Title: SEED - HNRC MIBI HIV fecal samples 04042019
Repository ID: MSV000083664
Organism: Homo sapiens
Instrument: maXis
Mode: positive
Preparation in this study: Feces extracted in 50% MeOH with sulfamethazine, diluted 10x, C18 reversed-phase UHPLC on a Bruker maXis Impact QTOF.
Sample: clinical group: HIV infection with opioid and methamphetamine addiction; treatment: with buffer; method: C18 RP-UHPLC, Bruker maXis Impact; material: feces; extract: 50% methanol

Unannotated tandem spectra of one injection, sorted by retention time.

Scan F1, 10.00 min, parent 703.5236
268.0089:3 285.0038:2 299.0650:3 355.0724:5 625.4055:2 701.5125:2 703.5245:100

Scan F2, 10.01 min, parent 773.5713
82.9460:5 355.0793:7 603.4485:11 604.4573:7 605.4557:6 625.4307:7 725.3537:4 773.5679:100

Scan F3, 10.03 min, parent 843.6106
216.9277:2 269.2500:1 307.2652:3 308.2724:1 625.4308:3 677.5242:4 683.3932:2 843.6092:100

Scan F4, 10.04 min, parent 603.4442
184.8949:3 324.2094:5 325.2215:5 601.5330:16 603.4465:100

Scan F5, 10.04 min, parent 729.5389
669.4238:3 727.3648:4 727.5078:3 727.5784:2 729.5403:100

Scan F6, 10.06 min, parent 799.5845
216.9288:1 269.2487:2 307.2702:1 308.2695:1 625.4247:1 626.4306:1 627.4409:1 628.4422:1 683.3890:1 685.4026:1 796.5735:1 799.5829:100

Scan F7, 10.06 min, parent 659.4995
80.9502:4 158.9652:4 163.1541:4 198.8705:4 357.2831:5 358.2928:9 359.2953:8 625.4264:32 626.4336:13 627.4423:10 628.4435:4 657.3677:5 657.5107:8 659.4972:100

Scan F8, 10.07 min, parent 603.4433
241.1153:5 541.4828:4 601.4367:5 601.5399:15 603.4456:100

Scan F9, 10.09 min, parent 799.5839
269.2520:4 270.2524:1 307.2670:2 308.2706:3 625.4316:4 683.3899:2 796.5579:1 797.5992:2 799.5833:100

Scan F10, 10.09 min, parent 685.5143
80.9491:4 625.4270:24 626.4326:15 627.4467:12 628.4444:2 683.3720:4 683.4748:3 685.5146:100

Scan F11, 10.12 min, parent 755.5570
121.0658:1 218.9258:1 471.3531:1 625.4252:1 627.4386:1 685.3715:1 700.5038:1 753.5391:1 755.5576:100

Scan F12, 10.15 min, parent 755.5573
198.8680:2 269.2545:11 277.2223:2 699.4958:2 755.5543:100

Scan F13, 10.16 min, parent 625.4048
331.9573:2 393.9768:3 413.9824:2 455.9972:3 476.0028:3 477.9960:5 540.0148:13 541.0191:3 558.0276:4 622.0390:100 623.0438:25 625.4033:43

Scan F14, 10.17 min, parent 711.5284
133.0880:1 233.1983:1 256.8250:1 277.2241:1 355.0769:1 645.2405:1 708.4792:1 709.1843:1 709.4606:1 709.5107:1 711.5297:100

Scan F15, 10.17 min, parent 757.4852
419.2592:4 754.5126:2 755.3852:2 755.4875:5 755.5543:67 757.4827:100

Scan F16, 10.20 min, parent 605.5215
321.2474:10 322.2489:2 323.2033:1 323.2614:34 324.2648:6 603.4432:9 603.5056:16 605.5214:100

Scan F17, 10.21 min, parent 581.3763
121.1024:4 135.1205:2 139.1153:2 149.1357:4 153.1306:2 167.1452:2 177.1651:2 191.1821:2 195.1789:3 247.2462:10 265.2564:14 266.2624:3 283.2669:3 581.3747:100

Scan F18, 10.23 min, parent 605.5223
206.9018:2 216.9315:2 253.1563:2 321.2440:4 323.2608:46 324.2608:6 602.5560:2 603.4398:13 603.5098:11 605.5211:100

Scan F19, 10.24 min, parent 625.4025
393.9777:3 455.9927:2 476.0021:3 477.9959:5 540.0153:12 541.0197:2 558.0274:4 622.0393:100 623.0428:25 625.4046:41

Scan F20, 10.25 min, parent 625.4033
393.9774:3 413.9837:2 455.9945:3 476.0033:3 477.9957:5 540.0158:11 541.0198:3 558.0269:5 622.0388:100 623.0422:26 625.4033:48

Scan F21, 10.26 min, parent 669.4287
135.1177:1 269.2504:1 316.1864:1 377.2749:1 629.3858:1 630.4584:1 666.5944:1 667.4215:1 667.5031:29 669.4301:100

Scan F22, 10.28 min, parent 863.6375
226.9559:1 283.2687:3 284.2708:2 625.4236:1 697.5529:1 698.5526:1 859.6740:1 860.6582:1 861.6672:1 863.6362:100

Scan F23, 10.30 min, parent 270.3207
186.2235:42 187.2316:4 254.2504:8 270.3205:100

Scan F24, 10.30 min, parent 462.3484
132.9890:2 184.8913:2 462.3496:100

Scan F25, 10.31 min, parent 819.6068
277.2228:1 283.2712:2 284.2716:1 651.5004:1 699.5135:1 816.6194:1 819.6099:100

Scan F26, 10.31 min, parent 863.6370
283.2708:6 309.2807:5 697.5485:3 863.6340:100

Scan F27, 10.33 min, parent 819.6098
283.2688:2 284.2715:2 677.5264:1 699.5086:1 700.5067:1 816.6627:1 817.4763:1 819.6096:100

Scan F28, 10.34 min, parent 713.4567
216.9245:1 256.8260:1 355.0814:1 485.3586:2 713.4556:100

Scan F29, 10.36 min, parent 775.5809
283.2700:1 284.2728:1 772.5416:1 773.0482:1 773.5656:1 775.5827:100

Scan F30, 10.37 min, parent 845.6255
309.2843:3 310.2882:2 311.2892:1 371.1132:1 677.5268:4 678.5328:2 679.5341:1 681.5583:1 682.5509:1 787.6237:1 788.6028:1 842.6821:1 845.6248:100

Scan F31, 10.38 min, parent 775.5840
216.9279:1 283.2698:2 284.2693:1 285.2731:1 772.5536:1 773.0535:1 773.5532:1 775.5829:100

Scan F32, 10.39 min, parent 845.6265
187.0406:1 267.0045:1 309.2859:2 310.2888:2 323.2598:1 677.5186:3 678.5259:1 679.5430:2 681.5474:3 682.5554:2 787.6062:1 788.6224:1 842.6740:1 845.6260:100

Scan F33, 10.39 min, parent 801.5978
216.9285:1 309.2856:1 310.2868:1 323.2594:1 419.2710:1 682.5551:1 801.5981:100

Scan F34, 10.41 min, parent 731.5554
284.2738:1 419.2636:2 420.2646:1 699.5005:1 731.5556:100

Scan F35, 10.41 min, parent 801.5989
309.2870:2 310.2874:1 419.2658:1 681.5652:1 801.5984:100

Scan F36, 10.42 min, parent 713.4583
80.9504:2 82.9485:2 216.9257:2 283.2687:1 284.2717:2 397.2806:3 419.2603:13 420.2633:3 421.2753:2 653.5186:5 654.5369:3 675.5046:10 676.5112:4 713.4562:100

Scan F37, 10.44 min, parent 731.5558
283.2682:1 284.2755:1 309.2804:1 419.2621:2 675.5044:1 728.5618:1 731.5562:100

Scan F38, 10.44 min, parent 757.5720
309.2837:1 310.2900:1 419.2617:2 699.5032:1 701.5222:1 757.5707:100

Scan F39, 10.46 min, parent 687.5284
685.3891:1 685.4437:1 687.5295:100

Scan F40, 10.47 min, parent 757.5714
310.2892:1 419.2601:1 699.5029:1 700.5223:1 757.5724:100

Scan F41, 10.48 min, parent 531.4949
133.0876:5 147.0824:2 277.2187:5 531.4955:100

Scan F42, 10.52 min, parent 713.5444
80.9500:1 713.5440:100

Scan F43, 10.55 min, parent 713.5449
208.9044:1 675.5048:2 676.5071:1 677.5065:1 711.5569:1 713.5444:100

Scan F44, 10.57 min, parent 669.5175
216.9234:1 310.2875:1 557.3835:1 669.5181:100

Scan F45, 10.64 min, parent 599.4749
80.9514:3 158.9669:3 184.8970:3 196.8650:3 226.9528:3 597.3555:6 597.5142:4 599.4760:100

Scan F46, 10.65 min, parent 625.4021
393.9790:3 415.9799:2 455.9988:2 476.0007:2 477.9953:4 540.0131:10 541.0151:3 558.0291:4 622.0392:100 623.0431:24 625.4031:75

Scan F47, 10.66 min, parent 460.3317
90.9790:6 194.0298:16 195.0373:5 226.9586:5 460.3327:100

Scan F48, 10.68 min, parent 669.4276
172.9823:1 216.9260:1 226.9544:2 629.4611:1 669.4296:100

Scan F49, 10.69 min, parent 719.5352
208.8930:3 216.9253:3 226.9533:5 716.4723:4 719.5336:100

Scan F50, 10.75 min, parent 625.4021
393.9777:3 476.0065:3 478.0002:4 540.0157:13 541.0175:2 558.0250:3 622.0378:100 623.0399:24 625.4025:89

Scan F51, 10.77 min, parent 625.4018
331.9582:2 393.9759:3 455.9923:3 476.0029:3 477.9971:5 540.0121:10 541.0135:3 558.0250:5 622.0388:100 623.0400:25 625.4017:86

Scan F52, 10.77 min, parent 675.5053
158.9660:3 216.9240:11 343.2264:4 643.4784:4 672.4294:5 673.7147:3 675.5064:100

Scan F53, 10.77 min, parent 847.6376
355.0758:2 410.8533:2 679.5421:10 680.5346:5 681.5444:2 779.5652:2 845.5305:14 847.6411:100

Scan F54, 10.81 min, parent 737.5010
80.9492:14 419.2571:12 669.4283:9 670.4468:9 675.5021:44 676.5098:37 677.5084:15 679.5468:23 680.5309:8 701.5201:100 702.5185:52 734.4650:9 735.4881:8 737.4934:14

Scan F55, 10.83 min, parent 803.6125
226.9592:1 311.2965:1 419.2531:1 581.4572:1 675.5072:5 676.5154:2 801.5101:25 803.6140:100

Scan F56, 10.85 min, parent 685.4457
216.9241:1 625.4003:1 683.6412:1 685.4468:100

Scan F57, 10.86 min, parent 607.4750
82.9455:4 158.9785:4 216.9265:6 275.0444:6 287.2015:4 325.2162:100 326.2217:15 327.2327:99 328.2341:18 337.2729:29 355.0734:4 604.4288:4 605.4591:5 607.4760:77

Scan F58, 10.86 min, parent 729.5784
685.4476:100 686.4500:58 687.4526:19 688.4571:4 729.5748:10

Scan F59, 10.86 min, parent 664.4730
325.2184:29 326.2221:7 327.2310:31 439.2113:25 440.2119:8 495.2739:100 496.2801:27 551.3364:60 552.3414:20 607.4003:34 607.4753:49 608.3995:18 608.4785:17 664.4746:8

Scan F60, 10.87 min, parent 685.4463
685.4464:100 685.5500:1

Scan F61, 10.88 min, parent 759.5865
97.0777:2 101.0730:18 701.5190:11 702.5258:5 728.5277:1 757.4823:43 759.5861:100

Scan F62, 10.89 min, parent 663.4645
325.2197:6 327.2365:8 383.1453:6 439.2085:32 440.2167:7 495.2731:100 496.2776:36 551.3388:65 552.3409:27 607.4017:44 607.4780:18 608.4033:20 660.5350:8 663.4639:14

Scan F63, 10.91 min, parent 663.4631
277.2214:7 325.2181:8 383.1478:7 439.2103:23 440.2154:12 495.2729:100 496.2774:26 551.3362:57 552.3396:27 607.4026:29 607.4762:20 608.4011:15 660.5413:7 663.4623:10

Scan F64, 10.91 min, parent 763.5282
101.0728:100 102.0744:6 216.9224:6 226.9528:5 327.2377:5 419.2564:6 701.5164:31 702.5202:20 703.5299:7 743.2491:4 759.5876:6 760.4844:6 760.5884:74 761.5901:19

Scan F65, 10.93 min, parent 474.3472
90.9785:1 208.0457:17 209.0525:7 210.0492:1 471.3375:1 474.3466:100

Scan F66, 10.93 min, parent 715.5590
216.9278:1 713.4544:55 715.5587:100

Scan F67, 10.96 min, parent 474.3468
208.0464:13 209.0525:7 210.0453:1 474.3468:100

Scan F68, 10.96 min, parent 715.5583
713.4532:100 715.5599:78

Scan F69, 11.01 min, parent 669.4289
80.9491:1 90.9765:1 158.9665:2 171.0659:1 216.9219:1 218.9214:1 226.9552:1 311.2988:5 312.3030:1 327.2350:1 607.4763:1 669.4288:100

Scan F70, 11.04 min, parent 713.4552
158.9687:1 216.9261:2 226.9488:2 642.5289:2 710.2471:1 713.4533:100

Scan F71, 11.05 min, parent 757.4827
216.9281:4 615.4985:2 641.5207:4 701.5170:15 702.5182:3 703.5206:2 757.4814:100

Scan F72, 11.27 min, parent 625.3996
274.0907:5 276.1092:7 290.1234:3 343.1722:3 370.1887:21 371.1920:4 455.9926:2 477.9924:3 540.0139:9 541.0102:3 558.0299:2 622.0359:75 623.0397:18 625.4001:100

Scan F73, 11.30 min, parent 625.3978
276.1085:4 288.1105:2 290.1263:2 343.1724:2 370.1887:11 371.1898:3 393.9750:2 455.9875:2 477.9951:4 540.0098:7 558.0259:3 622.0363:62 623.0402:17 625.3995:100

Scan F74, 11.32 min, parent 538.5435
281.2988:18 282.2828:100 283.2865:20 299.3096:18 300.3106:3

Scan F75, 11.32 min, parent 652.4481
216.9225:6 250.0905:6 274.0934:10 276.1090:34 290.1246:13 301.2101:6 314.1270:8 328.2355:6 343.1777:9 370.1885:100 371.1924:25 372.1835:11 583.4730:16 652.4452:16

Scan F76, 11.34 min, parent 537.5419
281.2987:15 282.2827:100 283.2851:20 284.2882:2 299.3088:17 300.3138:5 537.5402:3

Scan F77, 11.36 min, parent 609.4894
327.2310:100 328.2351:23 329.2417:3 609.4886:46

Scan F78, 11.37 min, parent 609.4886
327.2310:100 328.2342:23 609.4891:43

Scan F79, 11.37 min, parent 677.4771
327.1877:4 327.2327:100 328.2335:19 339.1842:2 559.5110:2 609.4886:91 610.4918:37 611.4893:9 674.4305:3 675.4293:2

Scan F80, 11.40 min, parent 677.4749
158.9644:3 327.2305:87 328.2354:19 329.2318:3 609.4894:100 610.4930:47 611.4984:6 675.4615:3 675.5238:2 677.4779:2

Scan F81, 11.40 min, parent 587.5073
90.9776:9 301.2150:24 302.2202:14 305.2501:5 327.2332:30 328.2317:29 329.2420:5 584.3760:10 584.4730:18 585.4870:6 587.5068:100

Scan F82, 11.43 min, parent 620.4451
233.1948:11 291.9426:10 301.2128:11 327.2316:10 331.9573:16 393.9766:16 413.9793:15 415.9746:13 475.9979:14 477.9952:38 540.0129:100 558.0254:27 559.5176:9 583.4753:15

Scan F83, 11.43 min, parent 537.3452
281.2996:4 282.2825:28 283.2827:6 299.3088:5 300.3134:1 535.3238:1 537.3459:100

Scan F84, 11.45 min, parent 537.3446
155.0708:1 281.2967:4 282.2818:21 283.2850:4 284.2878:1 299.3103:5 300.3079:1 303.1416:1 535.3290:1 537.3447:100

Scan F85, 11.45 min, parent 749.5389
327.2332:4 419.2601:16 420.2601:3 609.4860:3 610.4896:6 611.4997:2 669.4229:4 703.4348:3 703.5301:100 704.5349:34 705.5380:10 706.5291:3 746.4961:3 746.7570:3

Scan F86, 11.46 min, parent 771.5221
327.2295:10 419.2585:11 420.2677:7 609.4952:5 703.4682:6 703.5312:100 704.5339:48 705.5406:20 769.0312:5 769.5300:5 771.5128:10

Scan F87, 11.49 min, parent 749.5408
226.9535:9 419.2585:17 588.5302:4 610.4828:6 669.4191:6 670.4274:5 703.5305:100 704.5345:52 705.5443:8 746.6234:3 746.7584:7 747.0031:4 747.7665:4

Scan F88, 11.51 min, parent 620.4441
133.0861:14 274.9362:12 277.2176:14 331.9582:15 351.9656:15 393.9781:19 413.9771:15 455.9917:23 457.9854:14 475.9991:23 477.9935:41 540.0108:100 541.0103:17 558.0222:34

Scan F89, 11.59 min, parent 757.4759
226.9523:7 757.4779:100

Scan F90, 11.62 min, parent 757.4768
226.9527:8 755.6229:3 757.4775:100

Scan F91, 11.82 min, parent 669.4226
158.9653:2 226.9548:3 666.2269:1 666.4534:1 669.4232:100

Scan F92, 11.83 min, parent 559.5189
559.1320:6 559.4061:4 559.5184:100

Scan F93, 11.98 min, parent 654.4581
216.9243:7 226.9507:8 274.0920:7 276.1069:29 277.1091:5 288.1072:15 289.1064:5 290.1224:10 314.1244:8 343.1754:7 370.1853:100 371.1883:28 372.1805:6 654.4557:13

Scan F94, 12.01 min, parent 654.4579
90.9788:7 132.9884:7 216.9218:15 226.9487:8 274.0869:12 276.1062:28 290.1266:8 302.1333:7 314.1216:9 343.1733:18 370.1841:100 371.1853:25 651.5588:8 654.4545:8
